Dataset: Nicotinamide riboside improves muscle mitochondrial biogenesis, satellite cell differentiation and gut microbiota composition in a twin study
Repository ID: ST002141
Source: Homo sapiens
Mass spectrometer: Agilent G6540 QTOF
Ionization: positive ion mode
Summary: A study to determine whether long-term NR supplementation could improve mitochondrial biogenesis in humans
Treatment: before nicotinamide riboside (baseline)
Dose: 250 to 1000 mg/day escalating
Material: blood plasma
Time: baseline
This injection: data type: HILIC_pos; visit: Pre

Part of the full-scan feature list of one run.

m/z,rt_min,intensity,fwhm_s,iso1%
304.129,2.43,1.0e3,5,-
229.199,2.43,7.3e2,15,-
195.149,2.43,6.4e2,18,-
322.285,2.43,6.1e2,12,-
702.535,2.43,6.0e2,24,-
243.207,2.43,5.8e2,18,-
316.320,2.43,5.0e2,6,-
326.111,2.44,1.2e3,4,-
523.288,2.44,6.8e2,4,-
388.260,2.44,6.8e2,6,-
317.149,2.44,6.7e2,5,-
262.253,2.44,6.1e2,31,-
313.327,2.44,4.5e2,5,-
399.128,2.44,4.5e2,3,-
351.326,2.44,4.4e2,6,-
675.675,2.44,4.2e2,20,-
326.149,2.46,1.3e3,4,-
428.336,2.46,1.0e3,4,-
377.146,2.46,9.7e2,6,-
243.135,2.46,7.8e2,8,-
111.091,2.46,5.2e2,10,-
672.526,2.46,4.7e2,81,-
347.317,2.46,4.3e2,5,-
146.117,2.47,1.0e3,6,-
199.126,2.47,5.8e2,3,-
665.460,2.47,4.0e2,30,-
211.143,2.48,5.6e2,6,-
518.325,2.49,4.6e2,5,-
319.283,2.49,4.5e2,14,-
272.234,2.50,6.3e2,20,-
162.127,2.50,5.2e2,13,-
139.050,2.50,5.1e2,21,-
199.179,2.50,4.2e2,12,-
158.117,2.51,1.0e3,4,-
237.233,2.51,7.2e2,22,-
448.306,2.51,4.9e2,5,-
524.373,2.52,5.7e2,8,-
136.050,2.54,4.9e2,9,-
498.400,2.54,4.6e2,14,-
156.113,2.54,4.6e2,22,-
235.106,2.55,6.0e2,4,-
528.426,2.55,4.0e2,6,-
260.150,2.56,1.1e3,6,-
406.327,2.56,5.8e2,10,-
157.133,2.56,5.7e2,3,-
120.101,2.56,5.0e2,6,-
255.097,2.56,4.7e2,4,-
122.081,2.57,2.3e3,4,-
279.169,2.57,1.3e3,6,-
707.491,2.57,7.6e2,10,-
114.128,2.57,5.6e2,4,-
277.080,2.57,4.7e2,6,-
301.121,2.57,4.0e2,7,-
239.147,2.58,8.8e2,7,-
158.068,2.58,8.2e2,7,-
155.116,2.58,6.5e2,3,-
806.568,2.58,6.4e2,6,-
193.141,2.58,5.0e2,19,-
381.340,2.58,4.9e2,6,-
685.433,2.58,4.2e2,4,-
147.983,2.58,4.2e2,12,-
259.014,2.59,1.5e3,4,-
227.173,2.59,9.6e2,3,-
758.569,2.59,7.2e2,24,-
140.960,2.59,6.4e2,6,-
288.090,2.59,5.6e2,7,-
398.373,2.59,4.4e2,10,-
64.016,2.60,1.8e3,12,-
302.197,2.60,1.3e3,4,-
760.581,2.60,6.5e2,7,-
428.383,2.60,6.5e2,21,-
333.297,2.60,6.3e2,2,-
346.131,2.60,6.2e2,5,-
105.041,2.60,6.0e2,6,-
497.141,2.60,5.2e2,8,-
334.140,2.60,4.9e2,7,-
251.154,2.60,4.5e2,6,-
370.205,2.60,4.5e2,5,-
172.097,2.60,4.4e2,6,-
382.380,2.61,8.8e2,14,-
199.130,2.61,7.8e2,20,-
313.327,2.61,5.7e2,4,-
330.098,2.61,5.0e2,13,-
364.140,2.61,4.5e2,9,-
629.500,2.61,4.0e2,9,-
337.143,2.62,9.1e2,19,-
365.344,2.62,6.1e2,9,-
506.158,2.62,5.8e2,5,-
708.496,2.62,5.3e2,15,-
606.135,2.62,5.2e2,4,-
313.098,2.62,4.2e2,5,-
359.124,2.63,1.1e3,16,-
172.132,2.63,6.5e2,9,-
283.175,2.63,5.0e2,23,-
354.340,2.63,4.6e2,17,-
347.316,2.63,4.0e2,10,-
129.102,2.64,8.4e2,37,-
541.451,2.64,8.0e2,30,-
313.104,2.64,5.6e2,4,-
214.182,2.64,5.0e2,12,-
364.341,2.65,1.8e3,62,-
393.080,2.65,1.5e3,4,29
209.102,2.65,1.5e3,4,-
388.123,2.65,8.3e2,5,-
195.185,2.65,5.9e2,34,-
131.162,2.65,5.8e2,12,-
386.124,2.65,5.8e2,18,-
168.123,2.65,5.5e2,11,-
198.157,2.65,4.3e2,13,-
226.127,2.66,7.4e2,7,-
436.185,2.66,5.8e2,5,-
302.203,2.66,5.6e2,7,-
222.112,2.66,4.8e2,16,-
288.227,2.66,4.7e2,7,-
170.129,2.66,4.3e2,10,-
178.089,2.66,4.0e2,3,-
663.454,2.67,2.3e3,96,-
538.539,2.67,7.3e2,5,-
242.221,2.67,4.9e2,14,-
146.117,2.67,4.5e2,4,-
322.284,2.68,7.5e2,23,-
289.293,2.68,5.2e2,5,-
274.015,2.68,5.1e2,20,-
524.369,2.69,5.0e2,7,-
299.140,2.70,2.8e3,6,29
244.189,2.70,8.7e2,8,-
282.280,2.70,8.5e2,4,-
203.064,2.71,9.4e2,6,-
682.355,2.71,9.0e2,6,58
351.330,2.71,7.1e2,23,-
171.149,2.71,5.0e2,26,-
422.347,2.71,4.5e2,30,-
396.353,2.71,4.2e2,7,-
146.118,2.72,5.4e2,11,-
454.374,2.72,5.0e2,7,-
213.142,2.72,4.9e2,13,-
208.170,2.73,5.2e2,24,-
372.273,2.73,4.1e2,20,-
208.133,2.73,4.0e2,15,-
227.175,2.74,1.3e3,20,-
660.373,2.74,1.1e3,4,-
337.142,2.74,7.2e2,6,-
312.155,2.74,6.0e2,10,-
319.283,2.74,4.6e2,7,-
260.872,2.74,4.0e2,5,-
644.494,2.75,7.6e2,19,-
172.096,2.75,4.6e2,10,-
192.104,2.76,6.8e2,7,-
702.537,2.76,5.5e2,23,-
708.488,2.76,5.2e2,6,-
89.060,2.76,4.6e2,17,-
174.123,2.76,4.1e2,18,-
318.192,2.77,1.3e3,5,-
181.133,2.77,7.8e2,14,-
210.160,2.77,6.4e2,9,-
137.046,2.78,8.1e2,4,-
490.209,2.78,6.2e2,5,-
330.189,2.78,4.5e2,6,-
139.123,2.79,1.3e3,23,-
391.286,2.79,8.4e2,6,-
239.149,2.79,8.2e2,6,-
109.076,2.79,5.9e2,24,-
144.102,2.80,1.1e3,7,-
364.196,2.80,8.2e2,5,-
557.445,2.80,7.7e2,3,-
378.326,2.80,7.6e2,38,-
385.349,2.80,4.7e2,35,-
396.360,2.80,4.5e2,7,-
522.350,2.80,4.5e2,6,-
164.128,2.81,8.1e2,5,-
615.484,2.81,5.0e2,9,-
158.117,2.82,1.4e3,4,-
887.564,2.83,6.3e2,6,56
625.519,2.83,5.9e2,12,45
263.110,2.83,4.8e2,8,-
909.546,2.84,1.8e3,6,57
226.180,2.84,7.7e2,21,-
173.129,2.84,7.2e2,13,-
199.180,2.84,4.2e2,7,-
931.531,2.84,4.1e2,8,83
556.442,2.85,1.7e3,32,-
377.326,2.85,1.2e3,37,-
309.297,2.85,6.8e2,5,-
255.207,2.85,4.4e2,9,-
180.101,2.86,1.2e3,4,-
160.108,2.86,1.0e3,5,-
234.222,2.86,6.6e2,32,-
381.339,2.86,5.7e2,12,-
453.397,2.87,7.2e2,27,-
158.963,2.87,7.0e2,11,-
710.203,2.87,5.5e2,27,-
59.060,2.87,4.3e2,21,-
675.678,2.87,4.1e2,7,-
469.392,2.88,8.8e2,26,-
213.140,2.88,5.2e2,6,-
243.208,2.88,4.5e2,9,-
115.086,2.88,4.3e2,5,-
226.160,2.89,1.1e3,9,-
222.110,2.89,6.3e2,6,-
760.579,2.89,5.1e2,21,-
